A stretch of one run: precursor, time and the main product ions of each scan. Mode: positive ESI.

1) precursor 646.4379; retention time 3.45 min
92.992 / 5
127.113 / 12
133.089 / 6
134.977 / 6
135.077 / 5
142.940 / 11
147.117 / 6
170.977 / 6
171.137 / 87
172.140 / 25
183.999 / 5
239.152 / 7
269.133 / 7
292.013 / 6
297.168 / 6
304.215 / 7
339.218 / 6
353.212 / 6
356.215 / 7
373.119 / 7
391.178 / 5
414.200 / 6
415.236 / 6
433.440 / 5
455.305 / 6
458.163 / 6
468.234 / 6
491.169 / 6
494.266 / 6
537.957 / 7
539.107 / 7
587.137 / 7
616.439 / 6
629.411 / 33
630.416 / 6
646.437 / 100

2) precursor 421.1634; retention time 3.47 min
104.022 / 10
113.096 / 8
134.104 / 7
142.938 / 100
142.970 / 8
160.938 / 7
162.099 / 9
175.111 / 7
211.141 / 7
220.152 / 8
223.141 / 7
223.963 / 8
226.230 / 8
227.224 / 8
228.218 / 12
229.121 / 9
297.137 / 7
301.212 / 18
308.133 / 9
313.156 / 7
325.141 / 7
325.213 / 7
326.855 / 7
333.171 / 7
337.161 / 8
343.207 / 8
347.193 / 7
375.322 / 13
397.270 / 8
401.228 / 7
402.333 / 7
404.059 / 7
404.159 / 7
418.912 / 7
419.235 / 7
419.281 / 8

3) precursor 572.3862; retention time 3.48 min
94.068 / 8
134.978 / 10
151.083 / 8
154.008 / 8
163.114 / 8
183.139 / 8
202.099 / 7
209.073 / 7
213.092 / 8
214.941 / 7
217.933 / 7
223.132 / 8
232.952 / 7
239.023 / 7
254.131 / 8
277.220 / 9
292.944 / 11
294.947 / 8
295.115 / 8
317.172 / 14
320.243 / 8
327.021 / 8
330.145 / 8
347.219 / 9
378.175 / 7
395.191 / 7
450.282 / 8
464.232 / 8
493.166 / 9
498.558 / 8
529.377 / 35
530.388 / 8
531.390 / 7
566.332 / 7
569.381 / 8
572.389 / 100

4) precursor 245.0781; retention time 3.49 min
95.055 / 8
108.053 / 5
116.068 / 9
119.087 / 6
137.103 / 6
142.965 / 6
151.119 / 7
153.899 / 5
162.967 / 5
163.119 / 7
167.106 / 6
171.962 / 7
178.049 / 7
179.036 / 7
181.099 / 6
182.074 / 5
183.123 / 7
183.962 / 6
187.152 / 6
188.150 / 7
189.921 / 6
190.066 / 6
191.072 / 8
191.174 / 8
196.084 / 6
202.121 / 6
203.106 / 6
204.975 / 6
205.098 / 6
209.038 / 6
209.159 / 7
216.069 / 7
229.079 / 6
236.102 / 7
243.144 / 16
245.078 / 100

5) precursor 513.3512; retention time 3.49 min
116.068 / 4
123.126 / 4
155.099 / 5
171.140 / 11
173.076 / 7
191.163 / 5
213.124 / 4
217.126 / 4
237.033 / 4
247.096 / 4
255.119 / 4
277.174 / 4
287.247 / 4
289.180 / 5
294.269 / 4
301.090 / 4
319.165 / 4
335.271 / 4
336.266 / 4
348.158 / 5
361.667 / 5
363.258 / 5
398.283 / 5
413.734 / 4
433.220 / 4
437.218 / 4
456.750 / 4
469.263 / 4
470.359 / 4
475.201 / 5
491.169 / 4
510.319 / 4
510.823 / 4
511.234 / 6
511.367 / 4
513.352 / 100

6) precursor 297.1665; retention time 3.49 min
54.027 / 6
87.076 / 7
103.054 / 7
109.100 / 6
129.093 / 6
131.050 / 7
149.019 / 13
153.125 / 7
155.066 / 6
155.104 / 8
158.967 / 6
161.138 / 6
163.150 / 6
171.107 / 6
177.161 / 7
178.137 / 6
181.060 / 6
192.108 / 6
198.146 / 7
205.160 / 7
212.137 / 6
227.086 / 6
230.038 / 7
231.008 / 7
231.171 / 6
235.137 / 6
235.169 / 6
238.106 / 6
240.987 / 6
247.171 / 6
254.166 / 7
255.109 / 7
258.276 / 6
277.216 / 21
282.216 / 7
297.168 / 100

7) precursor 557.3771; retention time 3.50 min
110.100 / 4
165.126 / 4
166.086 / 3
171.144 / 4
215.113 / 5
217.103 / 3
218.111 / 4
245.135 / 3
265.075 / 3
269.135 / 4
270.259 / 3
297.116 / 4
299.960 / 4
300.125 / 4
305.264 / 4
308.167 / 3
335.260 / 4
347.174 / 4
363.266 / 3
369.842 / 3
447.368 / 5
460.244 / 4
468.203 / 3
471.266 / 3
479.236 / 4
497.328 / 6
498.505 / 4
511.214 / 4
519.491 / 4
519.900 / 3
530.999 / 3
543.355 / 3
552.478 / 5
554.259 / 3
555.866 / 4
557.377 / 100

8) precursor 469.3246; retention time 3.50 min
119.081 / 18
125.936 / 14
141.032 / 13
171.135 / 30
173.079 / 14
174.995 / 15
177.055 / 15
179.108 / 14
185.078 / 14
219.028 / 14
226.217 / 16
227.059 / 16
233.072 / 14
245.071 / 16
247.114 / 15
260.089 / 15
261.124 / 15
272.216 / 18
280.224 / 16
287.129 / 14
288.125 / 20
305.156 / 14
311.246 / 16
337.304 / 16
343.181 / 14
390.261 / 15
392.277 / 14
393.200 / 15
432.702 / 14
439.139 / 15
452.290 / 17
464.314 / 17
466.276 / 14
466.779 / 18
467.107 / 16
469.327 / 100

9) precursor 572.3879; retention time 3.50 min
95.051 / 8
107.011 / 8
147.078 / 9
171.141 / 8
189.048 / 9
191.141 / 9
211.248 / 8
219.134 / 8
225.986 / 8
228.107 / 9
278.129 / 8
278.175 / 8
289.143 / 9
294.146 / 10
297.164 / 8
299.161 / 8
310.958 / 8
321.123 / 8
325.019 / 9
335.192 / 10
347.171 / 9
347.226 / 9
355.336 / 9
374.361 / 8
394.230 / 9
403.120 / 10
441.189 / 9
461.026 / 9
485.259 / 8
491.244 / 8
529.382 / 22
530.386 / 24
530.820 / 9
553.358 / 8
554.379 / 9
572.388 / 100

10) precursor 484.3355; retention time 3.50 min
145.093 / 6
148.120 / 6
150.132 / 5
150.995 / 6
162.145 / 8
165.968 / 7
181.082 / 6
207.081 / 6
260.057 / 6
260.147 / 7
261.143 / 9
267.189 / 7
274.177 / 6
278.036 / 6
279.129 / 7
284.157 / 6
317.194 / 9
332.227 / 6
354.706 / 6
367.160 / 6
383.699 / 8
385.268 / 10
386.147 / 6
409.160 / 6
411.103 / 6
416.146 / 6
420.098 / 6
423.323 / 6
441.323 / 11
442.333 / 18
443.341 / 8
466.314 / 6
467.299 / 7
469.349 / 6
482.256 / 8
484.335 / 100

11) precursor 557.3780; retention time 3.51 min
111.063 / 6
145.096 / 4
171.136 / 4
174.149 / 4
182.096 / 4
191.039 / 5
197.024 / 5
197.119 / 5
217.107 / 5
233.157 / 4
235.161 / 4
237.192 / 5
239.140 / 4
241.123 / 4
242.119 / 5
244.111 / 5
257.202 / 6
277.217 / 4
288.923 / 4
307.134 / 4
307.194 / 5
307.262 / 4
354.163 / 4
384.413 / 4
385.225 / 4
401.172 / 5
415.165 / 4
423.671 / 5
519.124 / 5
528.485 / 5
538.284 / 4
553.232 / 4
554.375 / 6
555.241 / 8
555.309 / 5
557.383 / 100

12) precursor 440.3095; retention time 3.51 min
105.070 / 6
119.022 / 6
119.085 / 6
123.047 / 6
161.135 / 6
176.116 / 7
187.027 / 6
191.110 / 6
215.070 / 6
215.093 / 6
226.229 / 7
233.136 / 6
236.237 / 6
259.095 / 8
271.137 / 6
281.074 / 6
294.938 / 6
296.197 / 6
299.154 / 6
307.176 / 6
323.184 / 6
323.274 / 6
325.033 / 9
328.199 / 6
341.175 / 6
343.181 / 10
346.085 / 6
359.682 / 6
395.211 / 6
397.303 / 26
398.300 / 8
398.371 / 6
419.291 / 8
423.286 / 6
438.240 / 6
440.310 / 100

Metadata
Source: Cyanobacteria
Acquired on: maXis
Preparation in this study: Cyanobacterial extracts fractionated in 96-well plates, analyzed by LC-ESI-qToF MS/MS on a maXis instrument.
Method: LC-ESI-qToF MS/MS, maXis
Study: Cyanobacteria
